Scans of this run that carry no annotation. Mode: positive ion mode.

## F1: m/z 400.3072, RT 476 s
strong (>30%): 130.0763 131.0849 136.0031 172.0373 175.7967 177.0165 182.0077 211.1070 213.1221 268.1709 284.1453 284.3329 288.0795 310.1520 311.2838 313.3004 331.2170 333.1046 339.2296 343.1533 343.9971 350.3830 357.2390 361.1743 367.8351 380.3888 396.2773 397.3148

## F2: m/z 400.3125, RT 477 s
strong (>30%): 86.0938 137.1508 140.0693 163.0146 296.8540 339.2228 360.1776 400.3109
medium (5-30%): 186.0800 215.1089 217.1049 229.0457 309.3090 311.2880 328.0662 340.1403 340.2283 343.1092 343.2197 396.3407

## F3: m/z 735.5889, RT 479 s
strong (>30%): 184.0717
medium (5-30%): 110.1021 124.9997 140.0668 146.9823 165.1152 185.0739 185.9687 309.3052 316.1851 339.2885 340.3000 341.2937 364.2672 365.3456 393.2999 419.0653 469.3610 478.3461 533.1660 551.6102 566.5242 580.3960 583.9886 584.8681 591.5739 592.5714 691.3652

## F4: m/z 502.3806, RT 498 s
strong (>30%): 502.3794
medium (5-30%): 132.9991 160.0660 168.0349 230.1721 246.0289 257.2260 261.1465 298.0400 305.1552 333.0355 343.2378 355.2107 365.8816 417.8900 455.1841 465.7117 471.2235 477.0194 490.8206 499.2819 500.3041 500.3663

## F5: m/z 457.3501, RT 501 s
strong (>30%): 457.3513
medium (5-30%): 134.0855 156.1366 213.1189
weak (<5%): 156.1539 165.0742 194.0906 248.1316 261.1366 273.1974 280.1711 312.9622 314.7408 350.1443 360.1544 375.0565 377.2272 389.6955 397.2072 413.2051 437.4905

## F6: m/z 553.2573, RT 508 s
strong (>30%): 553.2552
medium (5-30%): 119.0837 299.0089 420.1898 456.3050
weak (<5%): 120.0979 133.0841 133.9823 148.1247 149.0867 170.1056 228.9856 229.0783 239.0941 254.8787 264.1333 271.8820 285.1080 294.1749 339.9791 375.2452 390.9767 398.2110 413.1656 440.7240 523.2388 538.5508 551.6529

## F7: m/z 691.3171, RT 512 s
strong (>30%): 691.3159
medium (5-30%): 144.0738 164.1206 369.1817 397.9379 553.2620 670.3392
weak (<5%): 119.0872 131.0715 143.1067 163.0961 184.0688 224.8832 230.9364 233.0286 243.2838 270.0792 284.1726 338.1054 351.2028 371.1871 555.3203 589.6533 613.2732 615.2721 623.7841 665.0534 671.3481

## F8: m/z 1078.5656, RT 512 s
strong (>30%): 531.2752 532.2816
medium (5-30%): 119.0867 120.0901 133.0647 184.0709 186.1075 243.1054 253.1506 263.1277 279.1268 302.2563 312.9985 397.2001 533.2936 548.3068 549.3124 553.2549 614.4257 646.8168 691.8793 750.9797 782.5859 784.5781 845.6484 872.6592 928.5206 1006.3053

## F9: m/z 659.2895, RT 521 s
strong (>30%): 659.2899
medium (5-30%): 89.0571 92.1087 109.0991 138.0568 175.0096 204.0871 216.9205 227.2022 247.9506 362.7744 393.0904 415.2573 433.1549 463.2958 512.2787 515.3971 521.2626 528.8835 582.2538 583.2414 584.2729 625.1891 638.3200 639.3140 640.3205 654.3563 656.3914

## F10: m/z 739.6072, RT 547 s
strong (>30%): 184.0728 381.2982
medium (5-30%): 86.0976 95.0857 98.9843 124.9992 143.0353 146.9806 155.0114 158.9591 176.0659 185.0692 191.1749 232.2008 288.7349 297.2450 321.9134 333.3084 335.2311 382.3008 385.2408 422.8677 537.5312 552.5073 559.5585 596.2996 681.4848 683.5016

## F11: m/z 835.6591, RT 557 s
strong (>30%): 184.0725 185.0780 361.2658 835.6608
medium (5-30%): 145.0966 146.9815 164.9987 207.9962 223.1006 311.2910 362.2669 395.0831 429.1776 577.5166 651.5435 652.5645 653.5559 653.6014 709.5270 748.5065 774.5764 775.5286 776.5495 776.5975 777.5884 810.6066 832.5661 833.7789

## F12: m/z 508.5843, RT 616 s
strong (>30%): 508.5846
medium (5-30%): 184.8890 256.3015 480.5193
weak (<5%): 80.9494 83.0859 87.9763 90.9776 95.0122 107.9651 162.0546 165.0060 169.0291 176.0736 185.9043 194.1164 254.2832 255.2490 266.2771 268.3008 270.3141 271.3126 282.3183 305.2397 308.8869 325.7846 381.3229 492.5540

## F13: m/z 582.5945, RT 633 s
strong (>30%): 282.2784 299.3080
medium (5-30%): 80.9460 104.0084 105.0043 128.9475 133.0795 145.1015 164.9162 172.0087 193.9968 208.8832 216.9264 231.0237 233.0231 260.9477 261.7511 263.8523 278.9785 280.3049 281.2944 283.2790 287.0885 300.2981 351.0682 387.0402 522.6053 537.5342

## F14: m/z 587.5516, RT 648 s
strong (>30%): 587.5513
medium (5-30%): 104.0065 110.0709 123.0393 133.0519 134.8557 135.0936 138.0486 169.9785 183.0096 191.0125 211.0464 216.9200 217.9288 218.9160 227.1273 229.9462 233.0216 267.0913 295.9163 314.0575 319.1369 320.8545 330.1688 379.8851 475.9828 497.3032 585.5179

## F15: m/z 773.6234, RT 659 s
strong (>30%): 184.0722
medium (5-30%): 100.8679 104.1038 112.9995 185.0753 195.0024 226.8726 264.2851 344.8680 348.9444 378.8202 392.2980 432.8135 438.1526 577.5217 628.9023 711.5431
weak (<5%): 125.0007 145.9335 151.1839 233.0251 342.0200 472.8218 485.7867 520.7360 655.1896 769.5779 771.5104

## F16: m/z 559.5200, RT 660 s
strong (>30%): 559.5218
medium (5-30%): 90.9785 104.0088 132.9918 134.9993 140.9038 148.0090 163.0024 173.0170 196.8625 208.8895 222.0633 230.9818 233.0258 242.8441 245.0952 249.1547 252.9629 284.8067 295.0969 295.8985 307.9897 312.9180 320.9052 352.8145 387.9255 408.4564 529.7218

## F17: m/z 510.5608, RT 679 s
strong (>30%): 508.5815 510.5580
medium (5-30%): 148.9436 162.0466 172.1131 185.8876 185.9174 195.9677 221.1397 226.9536 248.0101 254.2793 258.2796 260.8963 260.9434 268.2981 282.2816 282.3116 282.3488 288.1742 293.9124 349.2678 404.1798 406.2767 407.2109 443.1856 451.7430 508.3180

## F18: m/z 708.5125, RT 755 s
strong (>30%): 495.2639 551.3332 607.3943 608.3886 663.4526 664.4518
medium (5-30%): 113.1008 119.0370 144.0710 162.9962 168.0374 190.0152 197.7944 216.9197 218.9127 233.0370 296.0526 335.0118 340.0482 343.7939 445.3679 456.8947 496.2712 551.4326 552.3351 553.3264 663.5399 665.4619

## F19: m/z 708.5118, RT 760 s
strong (>30%): 495.2664 551.3289 607.3923 608.3953 663.4579 664.4573
medium (5-30%): 158.9638 212.0207 328.9524 399.9305 439.2077 440.1969 496.2709 551.4348 551.5195 552.3339 553.3359 559.3364 609.4051 610.3995 665.4571 666.4634 687.4408
weak (<5%): 208.8903 304.0035 396.8156 539.8983 708.5054

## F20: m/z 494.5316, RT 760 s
strong (>30%): 494.5308
medium (5-30%): 242.2472 256.2625 270.2796
weak (<5%): 90.9727 99.1226 102.0924 106.9544 135.1374 158.9613 159.0666 184.8904 241.2651 242.2827 251.1221 252.8798 258.9059 270.3147 284.3363 285.2989 307.1519 312.0279 329.1435 361.1780 371.1710 474.1713 488.2960 492.5620

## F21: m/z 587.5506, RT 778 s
strong (>30%): 158.9623 587.5470
medium (5-30%): 80.9500 87.9762 90.9750 162.0160 167.0006 176.0629 182.8938 183.1439 190.0182 191.0206 195.9592 206.8959 216.9196 226.9490 233.0233 249.0189 254.8277 255.0467 255.9714 283.2545 309.9244 323.1408 415.9174 519.2700 520.2640 585.5992

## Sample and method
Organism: Homo sapiens
Mass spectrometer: maXis
Run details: method: C18 reversed-phase, positive ESI, maXis qTOF; material: mouth rinse
Title: Cross Sectional CF Sputum Samples
